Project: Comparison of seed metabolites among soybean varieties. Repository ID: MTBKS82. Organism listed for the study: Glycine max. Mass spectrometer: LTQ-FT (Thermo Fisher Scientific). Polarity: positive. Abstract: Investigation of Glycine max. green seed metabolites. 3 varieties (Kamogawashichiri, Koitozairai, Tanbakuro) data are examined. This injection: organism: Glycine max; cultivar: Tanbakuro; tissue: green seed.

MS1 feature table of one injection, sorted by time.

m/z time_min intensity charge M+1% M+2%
610.247 20.07 8.1e2 - - -
552.266 20.11 2.6e3 - - -
1119.693 20.11 1.7e3 - - -
1119.818 20.11 1.4e3 - - -
1120.758 20.11 1.3e3 - - -
551.854 20.11 1.2e3 - - -
1146.756 20.11 1.1e3 - - -
1139.612 20.11 9.4e2 - - -
566.239 20.15 2.1e3 - - -
1118.638 20.15 1.5e3 1 44 -
610.270 20.15 1.1e3 - - -
610.259 20.15 1.0e3 - - -
236.185 20.15 9.9e2 - - -
811.330 20.15 8.0e2 - - -
376.019 20.20 1.7e3 - - -
609.229 20.24 1.2e3 - - -
607.266 20.24 1.0e3 - - -
198.185 20.24 8.9e2 - - -
540.948 20.29 2.1e3 - - -
579.163 20.33 4.8e3 - - -
486.208 20.33 2.5e3 - - -
595.166 20.37 2.8e3 - - -
537.124 20.37 1.9e3 - - -
611.288 20.37 1.2e3 - - -
597.121 20.41 2.7e3 - - -
478.222 20.41 1.7e3 - - -
391.087 20.41 1.2e3 - - -
224.186 20.41 8.4e2 - - -
614.146 20.46 2.8e3 - - -
614.160 20.46 9.5e2 - - -
790.314 20.50 5.0e3 - - -
374.145 20.55 4.6e3 - - -
541.282 20.55 1.6e3 - - -
376.019 20.55 1.5e3 - - -
304.634 20.55 1.3e3 - - -
495.113 20.59 3.4e3 - - -
304.640 20.59 1.2e3 - - -
380.038 20.64 1.6e3 - - -
380.042 20.64 1.1e3 - - -
382.030 20.64 1.0e3 - - -
702.261 20.68 4.0e3 - - -
567.158 20.68 1.8e3 - - -
567.114 20.68 1.6e3 - - -
584.186 20.68 1.1e3 - - -
391.284 20.73 2.5e3 - - -
376.019 20.73 1.5e3 - - -
1102.788 20.73 1.3e3 - - -
810.850 20.73 8.6e2 - - -
308.116 20.77 2.5e3 - - -
548.271 20.77 2.2e3 - - -
411.187 20.77 1.9e3 - - -
810.441 20.77 1.9e3 - - -
188.017 20.77 1.0e3 - - -
1101.827 20.77 8.1e2 - - -
465.088 20.81 5.0e3 - - -
465.111 20.81 4.5e3 - - -
380.022 20.81 1.2e3 - - -
378.050 20.81 8.3e2 - - -
610.299 20.81 8.0e2 - - -
1119.695 20.85 1.6e3 - - -
304.636 20.85 1.2e3 - - -
1102.618 20.85 1.0e3 - - -
470.357 20.85 8.4e2 - - -
249.206 20.89 9.9e2 - - -
381.036 20.94 1.2e3 - - -
304.641 20.94 8.6e2 - - -
613.140 20.98 3.8e3 1 35 -
614.172 20.98 3.3e3 - - -
630.167 20.98 3.1e3 - - -
198.185 21.10 1.1e3 - - -
625.290 21.10 9.2e2 - - -
1118.774 21.18 1.6e3 - - -
1119.650 21.18 1.2e3 - - -
503.151 21.22 3.6e3 1 42 -
503.173 21.22 2.2e3 - - -
609.215 21.22 1.1e3 - - -
251.564 21.25 5.0e3 - - -
251.548 21.25 4.2e3 - - -
251.549 21.25 4.2e3 - - -
251.551 21.25 4.0e3 - - -
502.608 21.25 4.0e3 - - -
167.703 21.25 3.3e3 - - -
251.547 21.25 3.0e3 - - -
252.061 21.25 2.1e3 - - -
376.054 21.25 1.5e3 - - -
625.252 21.25 1.5e3 - - -
1035.169 21.28 4.9e3 - - -
252.057 21.28 3.1e3 - - -
167.703 21.28 2.9e3 - - -
1022.256 21.28 2.4e3 - - -
503.181 21.28 2.4e3 - - -
266.232 21.28 2.2e3 - - -
503.188 21.28 1.9e3 - - -
376.032 21.28 1.6e3 - - -
167.700 21.28 1.4e3 - - -
266.560 21.32 4.0e3 - - -
534.152 21.32 3.3e3 - - -
1035.207 21.32 2.5e3 - - -
1269.617 21.38 4.6e3 1 76 -
810.828 21.38 1.1e3 - - -
378.016 21.46 1.9e3 - - -
379.042 21.50 1.8e3 - - -
551.854 21.50 1.6e3 - - -
609.229 21.50 1.2e3 - - -
188.017 21.50 8.7e2 - - -
553.120 21.55 1.7e3 - - -
380.042 21.55 1.1e3 - - -
503.174 21.59 2.2e3 - - -
1102.750 21.59 1.4e3 - - -
1124.711 21.59 1.0e3 - - -
379.030 21.59 8.7e2 - - -
198.186 21.59 8.6e2 - - -
433.100 21.64 3.5e3 - - -
810.393 21.64 1.3e3 2 76 -
810.850 21.64 8.3e2 2 88 -
433.120 21.68 5.1e3 - - -
789.240 21.68 4.0e3 - - -
378.016 21.68 1.9e3 - - -
1146.756 21.76 1.2e3 - - -
391.284 21.80 2.3e3 - - -
609.268 21.80 1.6e3 - - -
1119.818 21.85 1.5e3 - - -
1123.705 21.85 1.3e3 - - -
379.032 21.85 8.4e2 - - -
609.321 21.85 7.7e2 - - -
1119.774 21.89 1.6e3 - - -
1010.446 21.89 1.4e3 - - -
810.873 21.94 2.2e3 - - -
378.016 21.94 2.2e3 - - -
810.942 21.94 1.9e3 - - -
1139.698 21.94 8.1e2 1 82 -
266.234 21.98 1.4e3 - - -
1119.557 21.98 9.4e2 - - -
460.183 21.98 9.4e2 - - -
626.279 22.02 1.9e3 - - -
460.197 22.02 1.5e3 - - -
512.141 22.02 1.3e3 - - -
656.182 22.07 4.4e3 - - -
1141.660 22.07 1.9e3 - - -
639.136 22.07 9.4e2 - - -
639.187 22.07 8.4e2 - - -
810.394 22.11 1.3e3 - - -
541.281 22.11 1.1e3 - - -
1124.710 22.16 9.7e2 - - -
405.203 22.16 8.2e2 - - -
395.191 22.20 1.9e3 - - -
625.291 22.20 8.1e2 - - -
540.947 22.25 2.4e3 - - -
376.019 22.25 1.9e3 - - -
551.352 22.29 1.9e3 - - -
378.015 22.29 1.8e3 - - -
1125.685 22.29 8.6e2 - - -
667.223 22.34 4.8e3 - - -
626.172 22.34 3.6e3 - - -
376.032 22.34 1.6e3 - - -
304.634 22.34 1.4e3 - - -
1139.615 22.34 1.4e3 1 88 -
609.160 22.34 1.2e3 - - -
811.444 22.34 1.0e3 - - -
398.202 22.39 3.2e3 - - -
1102.578 22.39 8.0e2 - - -
810.350 22.43 1.3e3 1 50 -
1118.775 22.47 2.0e3 - - -
391.284 22.52 2.6e3 - - -
611.287 22.52 1.3e3 - - -
1123.730 22.52 9.8e2 - - -
624.229 22.56 4.1e3 1 38 -
469.354 22.56 2.5e3 - - -
540.613 22.56 2.4e3 - - -
378.016 22.56 1.8e3 - - -
1123.705 22.56 1.5e3 - - -
1104.710 22.56 1.0e3 - - -
304.638 22.56 1.0e3 - - -
607.265 22.56 8.9e2 - - -
779.337 22.61 4.3e3 - - -
609.242 22.61 1.2e3 - - -
405.197 22.61 1.0e3 - - -
973.673 22.65 3.6e3 - - -
973.422 22.65 3.4e3 - - -
779.540 22.65 3.0e3 - - -
580.139 22.65 2.6e3 - - -
974.174 22.65 2.1e3 - - -
1119.693 22.65 1.9e3 - - -
1118.550 22.65 1.1e3 - - -
376.054 22.65 8.5e2 - - -
579.135 22.70 3.7e3 - - -
609.266 22.70 1.6e3 - - -
656.153 22.74 3.6e3 - - -
415.087 22.79 3.9e3 - - -
433.105 22.79 2.3e3 - - -
395.191 22.79 2.3e3 - - -
621.161 22.79 9.9e2 - - -
1031.497 22.83 5.1e3 - - -
531.244 22.83 3.3e3 - - -
639.129 22.83 3.0e3 - - -
639.174 22.83 2.4e3 1 53 -
266.232 22.83 2.1e3 - - -
639.138 22.83 2.1e3 - - -
377.041 22.83 1.8e3 - - -
1102.617 22.83 1.6e3 - - -
380.024 22.83 1.2e3 - - -
1101.578 22.83 1.1e3 - - -
378.049 22.83 1.1e3 - - -
198.185 22.83 1.0e3 - - -
657.209 22.83 9.1e2 - - -
657.197 22.87 1.8e3 - - -
220.117 22.87 1.1e3 - - -
377.046 22.87 9.3e2 - - -
376.019 22.91 1.9e3 - - -
304.641 22.91 1.1e3 - - -
969.583 22.95 3.3e3 - - -
775.585 22.95 2.8e3 2 87 -
764.537 22.99 5.0e3 - - -
1121.709 22.99 3.9e3 - - -
969.986 22.99 3.4e3 - - -
1121.462 22.99 3.4e3 2 113 -
626.144 22.99 2.1e3 - - -
810.393 22.99 1.3e3 - - -
1099.204 23.02 5.0e3 - - -
511.204 23.02 4.4e3 - - -
1098.953 23.02 3.7e3 2 99 -
969.950 23.02 2.4e3 - - -
969.463 23.02 2.3e3 - - -
1102.784 23.02 1.3e3 - - -
775.613 23.02 1.3e3 - - -
1029.188 23.05 3.3e3 - - -
259.562 23.05 3.1e3 - - -
259.544 23.05 3.1e3 - - -
259.564 23.05 2.7e3 - - -
627.155 23.05 2.4e3 - - -
810.462 23.05 1.9e3 - - -
969.364 23.05 1.8e3 - - -
249.206 23.05 1.8e3 - - -
776.714 23.05 1.5e3 - - -
1101.644 23.05 1.5e3 - - -
536.140 23.09 4.1e3 - - -
259.560 23.09 3.5e3 - - -
544.239 23.09 3.0e3 - - -
1494.798 23.09 2.5e3 - - -
266.232 23.09 2.2e3 - - -
260.054 23.12 3.5e3 - - -
259.546 23.12 3.2e3 - - -
764.739 23.12 2.8e3 - - -
259.548 23.12 2.5e3 - - -
173.034 23.12 2.3e3 - - -
378.030 23.12 1.4e3 - - -
391.288 23.15 9.9e2 - - -
1123.677 23.19 4.3e3 - - -
378.016 23.19 2.2e3 - - -
519.208 23.19 2.2e3 - - -
609.266 23.23 1.4e3 - - -
1253.618 23.27 4.5e3 - - -
639.156 23.27 2.5e3 - - -
579.149 23.27 2.0e3 - - -
764.337 23.27 1.6e3 - - -
561.124 23.31 5.0e3 - - -
403.087 23.31 5.0e3 - - -
385.077 23.31 4.8e3 - - -
596.169 23.31 4.6e3 - - -
891.767 23.31 4.3e3 - - -
521.149 23.31 4.0e3 - - -
596.137 23.31 3.2e3 - - -
579.112 23.31 2.4e3 - - -
596.126 23.31 2.1e3 - - -
1187.410 23.31 1.8e3 - - -
378.043 23.31 1.4e3 - - -
609.268 23.35 1.9e3 - - -
596.191 23.35 1.5e3 - - -
304.640 23.39 1.6e3 - - -
236.184 23.39 1.6e3 - - -
385.081 23.39 1.5e3 - - -
188.017 23.39 9.8e2 - - -
1119.778 23.44 1.5e3 - - -
775.969 23.44 9.4e2 - - -
626.172 23.49 5.0e3 - - -
462.227 23.49 4.0e3 1 37 -
631.798 23.49 2.4e3 - - -
798.156 23.53 3.9e3 1 67 -
609.145 23.53 2.1e3 - - -
798.357 23.58 4.9e3 - - -
798.959 23.58 4.0e3 - - -
478.197 23.58 3.3e3 - - -
1118.633 23.58 2.4e3 1 69 -
378.016 23.58 2.3e3 - - -
1102.617 23.58 1.4e3 - - -
443.196 23.62 4.5e3 - - -
461.202 23.62 3.6e3 - - -
997.945 23.62 3.3e3 - - -
609.295 23.66 4.3e3 - - -
997.696 23.66 3.5e3 2 106 -
376.018 23.66 1.7e3 - - -
376.032 23.70 1.9e3 - - -
811.373 23.70 9.8e2 - - -
1353.637 23.74 3.8e3 - - -
1262.620 23.74 2.6e3 - - -
997.445 23.74 1.9e3 - - -
378.046 23.74 1.1e3 - - -
117.589 23.74 9.6e2 - - -
610.257 23.74 8.5e2 - - -
623.315 23.79 4.1e3 - - -
623.774 23.79 3.3e3 - - -
776.545 23.79 1.9e3 - - -
776.741 23.79 1.9e3 - - -
1247.496 23.79 1.8e3 - - -
1102.754 23.79 1.6e3 - - -
1333.606 23.83 3.9e3 - - -
848.294 23.88 3.0e3 - - -
391.284 23.88 2.8e3 - - -
609.243 23.88 1.5e3 - - -
625.251 23.88 9.1e2 - - -
376.018 23.92 1.9e3 - - -
1141.660 23.92 1.3e3 - - -
1102.616 23.92 8.8e2 - - -
1091.567 23.97 4.8e3 - - -
943.501 23.97 1.9e3 - - -
1104.707 23.97 9.0e2 - - -
378.038 24.01 3.5e3 - - -
1337.396 24.01 3.3e3 1 97 -
376.019 24.06 1.7e3 - - -
1139.702 24.06 9.3e2 - - -
521.129 24.10 3.1e3 - - -
304.634 24.10 1.4e3 - - -
980.690 24.15 3.4e3 - - -
784.552 24.15 3.4e3 - - -
1250.630 24.15 2.4e3 - - -
810.396 24.15 1.8e3 2 60 -
405.197 24.15 1.2e3 - - -
380.027 24.15 9.9e2 - - -
378.051 24.15 8.8e2 - - -
784.753 24.19 4.3e3 - - -
785.153 24.19 3.1e3 - - -
772.948 24.19 2.4e3 - - -
810.461 24.19 1.7e3 - - -
1348.619 24.19 1.4e3 - - -
376.054 24.19 8.9e2 - - -
784.953 24.24 4.7e3 - - -
965.934 24.24 3.9e3 2 136 -
773.549 24.24 3.8e3 - - -
266.232 24.24 2.3e3 - - -
980.185 24.24 1.5e3 - - -
966.184 24.29 5.1e3 2 76 -
1335.624 24.29 3.3e3 1 68 -
773.749 24.29 2.9e3 - - -
981.191 24.29 2.1e3 - - -
1103.671 24.29 9.5e2 - - -
479.103 24.33 4.1e3 - - -
479.135 24.33 3.9e3 - - -
784.352 24.33 1.9e3 - - -
773.951 24.38 2.4e3 - - -
980.440 24.38 2.3e3 2 135 -
380.042 24.38 1.1e3 - - -
610.310 24.38 7.9e2 - - -
773.147 24.42 4.5e3 - - -
594.278 24.42 4.4e3 - - -
554.151 24.46 3.0e3 - - -
266.234 24.46 1.2e3 - - -
811.444 24.51 9.2e2 - - -
959.522 24.60 3.5e3 - - -
1101.534 24.60 2.0e3 - - -
810.963 24.60 1.6e3 - - -
1119.639 24.60 1.1e3 - - -
706.824 24.64 4.9e3 - - -
469.354 24.64 2.8e3 - - -
379.044 24.64 1.1e3 - - -
1139.615 24.64 9.7e2 - - -
1146.758 24.64 8.8e2 - - -
377.032 24.64 8.4e2 - - -
807.570 24.69 2.5e3 - - -
376.019 24.69 2.0e3 - - -
551.854 24.69 1.5e3 - - -
378.046 24.69 1.3e3 - - -
610.297 24.69 8.4e2 - - -
1123.737 24.69 8.1e2 - - -
1141.660 24.73 2.2e3 - - -
810.850 24.73 1.1e3 - - -
625.296 24.77 2.5e3 - - -
378.016 24.77 2.2e3 - - -
1009.211 24.77 2.2e3 - - -
775.741 24.77 1.8e3 - - -
1133.745 24.77 1.2e3 - - -
224.185 24.81 3.3e3 - - -
507.113 24.81 3.0e3 - - -
698.326 24.86 5.0e3 - - -
1191.582 24.86 4.7e3 1 56 -
966.435 24.86 2.2e3 - - -
1008.961 24.86 1.9e3 - - -
945.507 24.90 4.9e3 - - -
376.019 24.90 1.9e3 1 24 -
807.370 24.94 2.2e3 - - -
807.769 24.94 1.6e3 - - -
545.763 24.94 1.4e3 - - -
874.408 24.99 4.6e3 - - -
505.117 24.99 3.1e3 - - -
1091.401 24.99 2.2e3 1 38 -
545.774 24.99 2.1e3 - - -
505.123 24.99 1.9e3 - - -
810.895 24.99 1.7e3 - - -
1008.711 25.03 1.4e3 - - -
188.017 25.03 8.8e2 - - -
198.185 25.07 1.7e3 - - -
